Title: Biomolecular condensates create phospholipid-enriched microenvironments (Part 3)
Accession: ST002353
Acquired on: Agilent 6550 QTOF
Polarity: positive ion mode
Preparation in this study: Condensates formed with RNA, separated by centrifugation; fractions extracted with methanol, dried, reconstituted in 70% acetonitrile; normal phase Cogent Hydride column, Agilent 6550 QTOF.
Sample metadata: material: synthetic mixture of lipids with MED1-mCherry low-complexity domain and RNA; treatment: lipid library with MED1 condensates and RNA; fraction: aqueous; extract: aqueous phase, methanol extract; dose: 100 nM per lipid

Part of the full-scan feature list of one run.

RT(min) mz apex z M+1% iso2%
10.09 368.255 1.1e5 - - -
10.10 59.059 2.9e5 - - -
10.12 279.208 1.2e6 1 16 2
10.17 155.082 1.8e6 1 7 1
10.17 274.274 5.7e4 - - -
10.20 139.087 9.1e4 - - -
10.22 185.092 5.9e4 - - -
10.23 295.203 1.3e5 1 19 -
10.28 199.119 1.6e5 1 9 -
10.30 284.332 7.0e4 - - -
10.33 607.159 4.1e5 1 36 21
10.33 899.249 4.7e4 1 51 -
10.35 293.168 9.7e5 - - -
10.37 125.071 5.1e5 1 7 -
10.40 277.192 3.8e6 1 16 -
10.42 130.159 7.6e5 1 10 -
10.43 234.109 5.2e4 - - -
10.43 275.176 5.0e4 - - -
10.45 335.233 1.9e5 1 22 -
10.48 118.086 1.0e5 - - -
10.48 138.091 7.3e4 - - -
10.52 235.180 1.3e5 - - -
10.52 171.149 4.7e4 - - -
10.55 99.055 5.9e4 - - -
10.56 331.045 3.6e5 1 11 -
10.56 173.092 4.4e4 - - -
10.58 210.134 1.9e5 - - -
10.60 293.167 1.3e6 - - -
10.60 953.174 1.9e5 1 36 11
10.60 661.083 8.9e4 - - -
10.60 187.108 4.5e4 - - -
10.61 623.137 7.9e5 1 23 6
10.61 122.082 5.7e5 - - -
10.61 338.292 5.9e4 - - -
10.63 122.095 5.4e5 1 8 -
10.63 192.160 1.6e5 - - -
10.66 915.228 3.8e5 1 33 11
10.68 351.152 8.8e5 1 15 -
10.68 937.208 5.1e4 - - -
10.70 315.081 8.8e5 1 11 -
10.73 202.180 4.7e5 1 12 -
10.81 247.093 6.7e4 - - -
10.86 293.101 2.3e7 1 20 3
10.86 160.061 3.5e5 - - -
10.86 132.066 1.2e5 - - -
10.88 294.171 2.6e5 - - -
10.96 235.093 3.5e6 1 8 -
10.96 331.046 2.4e5 - - -
10.96 857.221 4.5e4 - - -
11.09 187.072 1.4e6 1 8 -
11.09 276.217 8.6e4 - - -
11.13 249.108 1.6e5 1 12 -
11.18 118.086 3.1e5 1 5 -
11.24 368.255 7.5e4 - - -
11.26 177.087 1.7e5 1 7 -
11.33 351.152 3.4e5 - - -
11.34 351.228 2.5e5 - - -
11.44 352.155 5.6e4 - - -
11.76 191.103 1.3e5 1 9 -
11.84 173.092 4.4e4 - - -
12.02 148.097 4.7e4 - - -
12.04 59.060 3.0e5 - - -
12.04 365.167 2.7e5 1 16 -
12.05 352.232 5.4e4 - - -
12.07 177.088 1.1e6 1 6 1
12.07 189.087 1.5e5 1 9 -
12.20 201.135 1.9e5 1 10 -
12.22 205.119 8.5e4 - - -
12.32 369.240 1.7e5 - - -
12.34 335.233 5.1e4 - - -
12.42 283.203 5.3e4 - - -
12.45 383.254 1.4e5 - - -
12.58 129.066 6.2e5 1 6 -
12.77 157.108 7.9e4 - - -
12.85 171.124 4.9e4 - - -
13.14 224.128 3.0e5 - - -
13.31 194.118 6.6e4 1 17 -
13.61 329.096 1.6e5 - - -
13.81 385.091 5.0e4 - - -
14.07 450.307 5.6e4 - - -
14.11 433.282 2.2e5 1 26 -
14.12 141.114 5.2e6 1 6 -
14.12 451.293 3.6e5 1 25 7
14.12 531.201 2.7e5 1 17 -
14.12 465.308 1.7e5 1 30 7
14.12 417.286 1.1e5 - - -
14.12 85.075 1.0e5 - - -
14.12 365.255 5.3e4 1 26 -
14.12 42.032 4.4e4 - - -
14.14 112.086 6.0e4 - - -
14.63 321.130 1.2e6 - - -
14.98 187.071 5.0e4 - - -
15.26 322.133 1.6e5 - - -
15.26 292.114 1.1e5 - - -
15.49 235.093 1.3e5 - - -
15.84 118.123 9.4e4 - - -
15.94 294.178 1.2e5 - - -
15.94 385.091 6.2e4 - - -
15.96 307.115 1.5e7 1 13 2
15.96 237.112 2.0e5 - - -
15.97 174.076 7.3e4 - - -
16.73 351.151 9.2e4 1 17 -
16.82 315.081 3.4e6 1 10 2
16.87 365.167 1.6e5 1 17 -
16.92 329.097 5.4e6 1 11 2
16.98 314.096 9.3e4 - - -
17.11 343.112 5.7e5 1 14 -
17.20 369.239 3.1e5 1 23 -
17.45 346.010 1.3e5 1 15 -
17.50 367.991 5.8e4 1 18 4
18.04 337.062 2.0e5 1 13 -
18.07 381.026 5.0e4 - - -
18.09 268.999 2.4e5 1 8 -
18.09 359.044 1.1e5 - - -
18.14 104.992 4.0e5 1 3 -
18.14 186.996 3.1e5 - - -
18.19 64.015 1.0e5 - - -
18.27 299.162 8.4e4 - - -
18.41 315.157 1.0e5 - - -
18.45 351.078 7.6e4 - - -
18.50 247.131 1.2e5 - - -
18.59 347.183 2.6e5 - - -
18.67 348.187 5.3e4 - - -
18.80 333.168 2.7e5 1 19 -
18.93 367.094 7.1e4 - - -
19.20 343.112 6.8e5 - - -
19.25 344.115 9.9e4 - - -
19.46 329.097 6.3e6 - - -
19.53 330.099 7.0e5 - - -
19.55 314.096 1.0e5 - - -
19.58 331.101 1.3e5 - - -
19.81 317.085 7.3e4 1 11 -
19.96 315.081 3.7e6 1 10 -
20.75 293.099 2.6e6 - - -
20.75 295.103 5.1e4 - - -
20.89 294.101 2.8e5 - - -
20.94 160.059 5.0e4 - - -
21.48 351.151 2.4e5 - - -
21.70 365.167 5.4e5 - - -
21.83 366.169 8.8e4 - - -
22.79 370.241 2.0e5 - - -
23.00 369.239 9.3e5 - - -
23.14 313.982 9.4e4 - - -
23.50 174.075 6.1e4 - - -
23.58 292.113 1.0e5 - - -
23.60 321.129 1.3e6 - - -
23.63 307.114 1.2e7 1 12 -
23.65 322.132 1.6e5 - - -
23.70 309.118 2.4e5 - - -
24.56 235.091 1.3e5 - - -
25.02 351.151 6.7e4 1 18 -
25.27 315.079 8.0e5 - - -
25.34 316.081 9.0e4 1 22 -
25.44 279.158 4.5e4 - - -
25.48 226.151 8.3e4 - - -
25.48 222.119 6.2e4 - - -
25.52 161.095 1.5e5 1 14 -
25.52 347.182 4.4e4 1 20 -
25.54 225.148 5.2e5 - - -
25.54 294.205 3.5e5 - - -
25.54 277.180 3.1e5 1 20 -
25.54 310.201 1.5e5 - - -
25.54 247.129 4.9e4 1 19 -
25.55 326.203 9.6e4 - - -
25.57 299.161 5.6e4 - - -
25.90 283.201 3.2e5 1 17 -
25.92 59.059 1.3e6 1 2 -
25.93 351.227 6.3e5 1 21 -
25.93 383.254 6.3e5 1 22 4
25.93 335.233 4.2e5 1 21 3
25.95 170.129 1.2e6 1 9 1
25.95 343.223 5.0e4 1 25 -
25.96 265.177 2.1e5 1 14 -
25.96 118.085 1.2e5 1 7 -
25.96 156.113 7.8e4 - - -
25.96 115.122 6.9e4 - - -
25.96 111.091 6.4e4 1 8 -
25.96 359.085 4.6e4 1 17 8
25.96 315.136 4.4e4 1 17 -
25.98 155.129 5.2e5 - - -
25.98 102.127 2.9e5 - - -
25.98 345.069 2.3e5 1 13 9
25.98 331.054 1.4e5 1 13 9
25.98 86.095 5.6e4 - - -
26.02 356.240 9.1e4 1 22 10
26.05 224.204 6.7e4 - - -
26.06 251.233 3.8e5 - - -
26.06 238.220 4.5e4 - - -
26.10 263.232 4.6e4 - - -
26.15 226.148 1.7e5 - - -
26.15 302.192 1.1e5 - - -
26.15 249.104 8.4e4 - - -
26.15 169.081 7.6e4 - - -
26.15 252.236 7.1e4 - - -
26.15 253.139 6.8e4 - - -
26.15 292.110 5.6e4 - - -
26.15 165.086 5.6e4 - - -
26.15 269.134 4.9e4 - - -
26.18 149.060 4.5e4 - - -
26.23 118.087 6.7e4 - - -
26.26 278.185 1.1e5 - - -
26.26 224.210 7.1e4 - - -
26.30 315.081 2.7e5 - - -
26.30 253.145 7.1e4 - - -
26.30 165.092 5.5e4 - - -
26.31 294.208 6.1e5 - - -
26.31 235.171 4.3e5 1 17 -
26.31 223.207 4.2e5 - - -
26.31 309.207 2.1e5 - - -
26.31 209.191 1.4e5 - - -
26.31 222.122 1.3e5 - - -
26.31 310.237 1.2e5 - - -
26.31 302.198 1.2e5 - - -
26.31 169.087 8.3e4 1 11 -
26.31 252.242 7.7e4 - - -
26.31 291.197 6.1e4 - - -
26.38 267.160 4.5e4 - - -
26.39 249.109 9.1e4 - - -
26.43 293.177 1.4e6 - - -
26.43 325.203 9.9e5 - - -
26.43 277.182 5.9e5 - - -
26.43 251.238 4.0e5 - - -
26.43 237.222 2.6e5 - - -
26.43 265.181 6.4e4 - - -
26.45 293.171 1.3e6 1 20 -
26.45 325.197 9.5e5 - - -
26.45 311.182 9.0e5 - - -
26.45 277.176 5.6e5 - - -
26.45 235.165 4.1e5 - - -
26.45 315.076 2.7e5 - - -
26.45 237.217 2.5e5 1 18 -
26.45 322.128 1.5e5 - - -
26.45 149.019 9.1e4 - - -
26.45 169.081 7.8e4 - - -
26.45 197.149 7.7e4 - - -
26.45 224.204 6.6e4 - - -
26.45 118.082 6.3e4 - - -
26.45 238.139 5.9e4 - - -
26.45 209.148 5.2e4 - - -
26.45 345.065 4.7e4 - - -
26.45 149.055 4.4e4 - - -
26.48 161.092 2.5e5 1 12 -
26.48 343.107 1.6e5 1 14 -
26.48 309.115 1.5e5 - - -
26.48 209.113 1.1e5 - - -
26.48 252.236 6.8e4 - - -
26.50 293.094 1.8e6 1 11 -
26.50 237.108 5.0e5 - - -
26.50 249.104 9.2e4 - - -
26.51 343.112 1.6e5 - - -
26.51 238.117 7.9e4 - - -
26.51 279.193 4.5e4 - - -
26.53 330.100 1.3e5 - - -
26.53 238.144 6.4e4 - - -
26.53 263.237 4.9e4 - - -
26.56 225.150 1.3e6 - - -
26.56 311.188 9.2e5 1 19 -
26.56 221.119 8.4e5 - - -
26.56 161.097 2.6e5 - - -
26.56 310.204 2.5e5 - - -
26.56 292.115 6.4e4 - - -
26.56 269.140 5.6e4 - - -
26.56 165.056 5.3e4 - - -
26.56 238.226 4.5e4 - - -
26.59 219.139 1.6e5 - - -
26.64 226.153 1.9e5 - - -
26.64 149.024 9.1e4 - - -
26.66 209.118 1.1e5 - - -
26.76 326.205 2.1e5 - - -
26.78 237.114 5.0e5 - - -
26.79 294.180 2.7e5 - - -
26.79 267.124 4.4e4 - - -
26.81 255.124 5.3e4 - - -
26.86 257.176 6.5e4 - - -
26.91 115.040 5.0e4 - - -
26.99 239.164 7.3e4 - - -
26.99 209.154 5.2e4 - - -
27.01 295.203 1.2e5 - - -
27.06 321.131 1.3e6 - - -
27.07 308.119 8.9e5 - - -
27.09 160.061 4.5e4 - - -
27.14 235.094 1.6e5 - - -
27.14 197.155 8.5e4 - - -
27.16 294.200 5.3e5 - - -
27.21 225.143 1.3e6 1 14 -
27.21 293.170 1.3e6 - - -
27.21 325.196 9.1e5 1 22 3
27.21 311.181 9.1e5 - - -
27.21 221.112 7.9e5 - - -
27.21 237.215 2.3e5 - - -
27.21 343.106 1.4e5 - - -
27.21 209.184 1.3e5 - - -
27.21 238.110 7.3e4 - - -
27.21 118.080 6.0e4 - - -
27.21 351.222 5.5e4 - - -
27.21 291.189 5.4e4 - - -
27.21 165.085 5.1e4 - - -
27.21 160.054 4.4e4 - - -
27.22 307.116 7.8e6 - - -
27.22 294.103 2.4e5 - - -
27.22 309.120 1.6e5 - - -
27.25 237.107 5.1e5 - - -
27.25 223.200 3.7e5 - - -
27.25 251.231 3.7e5 1 19 -
27.25 294.173 2.6e5 - - -
27.25 309.200 2.0e5 - - -
27.25 295.196 1.2e5 - - -
27.25 197.147 8.7e4 - - -
27.25 269.133 5.3e4 - - -
27.25 238.219 4.5e4 - - -
27.27 307.109 8.0e6 1 11 2
27.27 293.093 2.1e6 1 11 2
27.27 321.124 1.3e6 1 13 -
27.27 277.174 5.4e5 1 19 -
27.27 161.090 2.5e5 1 12 -
27.27 310.197 2.3e5 - - -
27.27 203.100 2.1e5 - - -
27.27 219.132 1.5e5 1 17 -
27.27 222.115 1.2e5 - - -
27.27 302.190 9.9e4 - - -
27.27 149.017 8.6e4 - - -
27.27 279.154 7.3e4 - - -
27.27 253.137 6.9e4 - - -
27.27 257.169 6.0e4 1 24 -
27.27 265.174 5.9e4 1 20 -
27.29 235.163 4.0e5 - - -
27.29 310.229 1.1e5 - - -
27.29 239.158 7.2e4 1 18 -
27.29 238.137 5.7e4 - - -
27.36 329.098 9.4e5 1 12 -
27.36 209.191 1.3e5 1 17 -
27.36 222.122 1.1e5 - - -
27.36 383.255 4.7e4 - - -
27.37 311.188 9.0e5 1 20 -
27.37 310.204 2.2e5 - - -
27.37 309.207 1.9e5 - - -
27.37 302.198 1.0e5 - - -
27.37 169.087 7.8e4 - - -
27.37 255.124 5.2e4 - - -
27.39 225.151 1.3e6 - - -
27.39 325.203 9.2e5 1 23 3
27.39 277.182 5.4e5 1 20 -
27.39 235.171 4.0e5 - - -
27.39 251.238 3.7e5 1 18 -
27.39 223.207 3.6e5 1 18 -
27.39 294.180 2.6e5 - - -
27.39 237.223 2.2e5 1 19 -
27.39 203.108 2.2e5 - - -
27.39 219.139 1.5e5 - - -
27.39 59.060 1.1e5 - - -
27.39 209.154 5.4e4 - - -
27.39 351.229 5.1e4 1 25 -
27.39 263.237 4.4e4 - - -
27.42 221.119 7.7e5 - - -
27.42 161.097 2.4e5 - - -
27.42 343.112 1.4e5 - - -
27.42 279.161 7.3e4 - - -
27.42 238.144 5.6e4 - - -
27.42 165.092 5.1e4 - - -
27.47 253.145 6.7e4 - - -
27.47 291.197 5.6e4 1 23 -
27.49 310.236 1.1e5 - - -
27.49 249.109 8.0e4 - - -
27.49 149.061 4.5e4 - - -
27.54 292.115 6.6e4 - - -
27.70 293.177 1.3e6 - - -
27.70 149.024 8.8e4 - - -
27.70 239.164 7.2e4 1 20 -
27.72 236.174 6.4e4 - - -
27.72 118.087 6.4e4 - - -
27.72 160.061 4.9e4 - - -
27.73 269.140 5.3e4 - - -
27.77 165.056 4.8e4 - - -
27.87 321.131 1.3e6 1 14 -
27.87 294.103 2.6e5 1 19 -
27.87 209.118 1.1e5 - - -
27.90 237.107 4.9e5 - - -
27.90 309.201 1.9e5 - - -
27.90 219.132 1.4e5 1 18 -
27.90 278.178 9.8e4 - - -
27.90 149.018 8.4e4 - - -
27.90 269.133 5.2e4 - - -
27.93 329.091 8.6e5 1 12 2
27.93 315.075 2.7e5 - - -
27.93 161.091 2.3e5 1 13 -
27.93 322.127 1.7e5 - - -
27.93 209.112 1.2e5 1 13 -
27.93 302.191 9.8e4 - - -
27.93 59.055 7.7e4 - - -
27.93 253.138 6.4e4 - - -
27.93 238.138 5.3e4 - - -
27.93 165.049 4.8e4 - - -
27.95 249.103 7.4e4 - - -
27.95 118.081 6.0e4 - - -
27.95 295.098 4.8e4 - - -
27.97 238.110 7.3e4 - - -
27.97 115.033 4.6e4 - - -
28.02 291.197 5.2e4 - - -
28.03 294.208 5.1e5 - - -
28.03 235.171 3.9e5 1 17 -
